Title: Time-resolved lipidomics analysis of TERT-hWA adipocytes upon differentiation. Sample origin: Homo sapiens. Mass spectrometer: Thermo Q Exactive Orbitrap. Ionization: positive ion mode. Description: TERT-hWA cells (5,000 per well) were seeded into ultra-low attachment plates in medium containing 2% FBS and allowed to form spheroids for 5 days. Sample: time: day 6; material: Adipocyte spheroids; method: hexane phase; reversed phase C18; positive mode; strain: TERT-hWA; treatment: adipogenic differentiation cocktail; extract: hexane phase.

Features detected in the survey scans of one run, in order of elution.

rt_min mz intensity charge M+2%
5.59 507.3689 5.5e4 - -
5.59 552.3533 5.0e4 - -
5.59 362.3266 4.9e4 - -
5.59 502.4106 4.3e4 - -
5.59 288.1808 3.9e4 - -
5.59 381.3406 3.9e4 - -
5.59 294.2641 3.4e4 - -
5.59 431.9174 2.7e4 - -
5.63 331.2256 9.7e4 - -
5.63 527.4036 6.6e4 2 -
5.63 276.1194 5.5e4 - -
5.63 294.2277 3.0e4 - -
5.68 436.3998 1.1e5 - -
5.68 342.3006 4.8e4 - -
5.68 256.8506 4.4e4 - -
5.68 646.4600 3.0e4 - -
5.68 299.2583 2.8e4 - -
5.68 436.8582 2.3e4 - -
5.72 430.3896 2.5e5 - -
5.72 301.2374 1.9e5 - -
5.72 434.3242 1.4e5 - -
5.72 441.3356 1.3e5 - -
5.72 458.3850 1.2e5 - -
5.72 480.1763 6.7e4 - -
5.72 427.8471 6.6e4 - -
5.72 583.2956 6.0e4 - -
5.72 412.4154 5.1e4 - -
5.72 332.2067 4.6e4 - -
5.72 303.2319 4.5e4 - -
5.72 294.1917 4.2e4 - -
5.72 316.2122 3.8e4 - -
5.72 258.1703 3.7e4 - -
5.72 460.7834 3.5e4 - -
5.72 519.3793 3.5e4 - -
5.72 422.2902 3.3e4 - -
5.72 541.4507 3.2e4 - -
5.72 740.7650 2.9e4 - -
5.77 371.3403 2.2e5 1 -
5.77 416.4027 2.0e5 - -
5.77 550.3897 1.8e5 - -
5.77 851.5931 1.5e5 1 -
5.77 393.3243 1.3e5 - -
5.77 420.3687 1.0e5 - -
5.77 426.8421 1.0e5 - -
5.77 334.8372 5.1e4 - -
5.77 280.1752 3.3e4 - -
5.77 295.2266 3.0e4 - -
5.81 538.8003 5.6e4 - -
5.81 416.8130 4.2e4 - -
5.81 251.1278 4.2e4 - -
5.81 392.7957 3.5e4 - -
5.81 418.8101 3.5e4 - -
5.81 385.2351 3.4e4 - -
5.81 483.3775 3.2e4 - -
5.81 576.8447 2.9e4 - -
5.81 552.7885 2.8e4 - -
5.81 557.4459 2.7e4 - -
5.81 352.2481 2.6e4 - -
5.86 358.2508 2.5e5 - -
5.86 300.8956 1.3e5 - -
5.86 561.4269 1.2e5 - -
5.86 401.3415 1.0e5 - -
5.86 348.8255 5.4e4 - -
5.86 1110.6855 5.0e4 - -
5.86 1132.6195 3.9e4 - -
5.86 1115.6431 3.6e4 - -
5.86 287.1545 3.3e4 - -
5.86 390.7992 2.8e4 - -
5.90 567.3216 1.5e5 1 -
5.90 484.3792 1.4e5 - -
5.90 513.4164 9.6e4 - -
5.90 522.3115 9.0e4 - -
5.90 1103.6235 4.2e4 - -
5.95 538.1454 2.2e5 1 29
5.95 490.3453 1.4e5 1 -
5.95 284.1862 4.0e4 - -
5.99 478.1785 1.9e5 1 -
5.99 518.3763 1.0e5 - -
5.99 332.8402 5.8e4 - -
5.99 547.4101 5.5e4 - -
5.99 298.3107 5.4e4 - -
5.99 427.2825 4.6e4 - -
6.03 955.5700 1.0e5 - -
6.03 498.2620 7.8e4 - -
6.03 478.4104 6.5e4 - -
6.03 331.3209 5.0e4 - -
6.03 376.3786 3.4e4 - -
6.08 519.3604 1.9e5 1 -
6.08 587.3729 5.7e4 - -
6.08 523.3142 3.3e4 - -
6.08 299.1468 2.9e4 - -
6.08 264.8527 2.5e4 - -
6.08 338.7966 2.3e4 - -
6.13 730.2457 8.5e4 - -
6.13 364.3575 8.4e4 - -
6.13 731.2462 6.7e4 - -
6.13 284.2223 3.0e4 - -
6.13 498.8286 2.9e4 - -
6.17 392.2596 1.6e5 - -
6.17 546.4076 1.6e5 - -
6.17 962.6349 1.4e5 1 24
6.17 532.3922 1.3e5 1 -
6.17 967.5915 1.0e5 1 -
6.17 990.6675 7.2e4 - -
6.17 359.8591 4.3e4 - -
6.17 504.3916 2.8e4 - -
6.17 262.2531 2.4e4 - -
6.21 983.5657 2.4e5 1 30
6.21 369.4289 6.2e4 - -
6.21 454.4621 3.3e4 - -
6.21 286.2743 3.2e4 - -
6.21 336.2383 2.8e4 - -
6.21 354.3366 2.5e4 - -
6.21 439.8721 2.4e4 - -
6.26 476.3523 2.2e5 - -
6.26 482.3247 4.2e4 - -
6.26 484.8014 3.5e4 - -
6.26 528.7712 2.6e4 - -
6.26 398.3995 2.6e4 - -
6.26 536.4527 2.5e4 - -
6.30 521.2695 1.1e5 - -
6.30 400.8280 7.6e4 - -
6.30 622.3902 6.6e4 - -
6.30 687.4812 6.0e4 - -
6.30 682.5256 4.8e4 - -
6.30 332.3315 3.3e4 - -
6.30 266.1391 2.6e4 - -
6.30 315.1781 2.6e4 - -
6.35 368.4254 2.4e5 - -
6.35 661.4658 7.9e4 1 -
6.35 656.5101 6.2e4 - -
6.35 710.5572 3.6e4 - -
6.35 831.5751 3.6e4 - -
6.35 822.4829 3.3e4 - -
6.39 684.5398 4.1e4 - -
6.39 352.2334 3.7e4 - -
6.39 418.8103 2.6e4 - -
6.44 324.3263 1.6e5 - -
6.44 596.5103 3.7e4 - -
6.48 358.8542 8.7e4 - -
6.48 345.3366 4.4e4 - -
6.48 290.1963 3.9e4 - -
6.48 286.2015 3.4e4 - -
6.48 269.1364 3.0e4 - -
6.48 375.0667 3.0e4 - -
6.53 576.4184 2.5e5 - -
6.53 369.2426 1.8e5 - -
6.53 476.3736 4.2e4 - -
6.53 399.3474 4.1e4 - -
6.53 388.2547 3.8e4 - -
6.53 459.2680 3.2e4 - -
6.53 335.2213 2.9e4 - -
6.53 284.2070 2.3e4 - -
6.57 550.3485 1.1e5 - -
6.57 431.3162 4.2e4 - -
6.57 535.3994 3.1e4 - -
6.57 373.0698 3.0e4 - -
6.57 631.8093 2.8e4 - -
6.62 589.3893 1.7e5 - -
6.62 606.4162 1.6e5 1 -
6.62 442.3896 1.2e5 - -
6.62 397.3314 9.9e4 - -
6.62 611.3715 8.0e4 - -
6.62 552.4834 4.6e4 - -
6.62 327.3454 4.0e4 - -
6.62 453.2994 3.2e4 - -
6.66 404.3314 1.4e5 1 -
6.66 467.3997 6.3e4 - -
6.66 274.1648 3.0e4 - -
6.71 357.3840 6.5e4 - -
6.71 694.8328 3.0e4 - -
6.71 552.7893 2.9e4 - -
6.75 508.4576 6.9e4 - -
6.75 407.3343 3.2e4 - -
6.75 251.1278 3.0e4 - -
6.75 436.8573 2.9e4 - -
6.75 299.1469 2.7e4 - -
6.75 280.2485 2.4e4 - -
6.75 283.1509 2.4e4 - -
6.79 326.3420 1.7e5 - -
6.79 360.3240 1.5e5 - -
6.79 509.3252 4.9e4 - -
6.79 332.9157 2.9e4 - -
6.84 517.3321 1.4e5 - -
6.84 493.3507 1.0e5 1 -
6.84 377.3022 3.0e4 - -
6.88 516.4267 1.4e5 1 -
6.88 595.3762 9.0e4 - -
6.88 360.8506 3.1e4 - -
6.88 482.8562 2.6e4 - -
6.88 330.2639 2.4e4 - -
6.88 368.2647 2.4e4 - -
6.93 886.4007 2.3e5 1 -
6.93 869.3735 1.9e5 - -
6.93 488.3953 1.5e5 1 92
6.93 907.3298 1.0e5 - -
6.93 464.4316 9.4e4 - -
6.97 580.2285 1.1e5 1 26
6.97 458.4206 2.9e4 - -
6.97 324.2749 2.3e4 - -
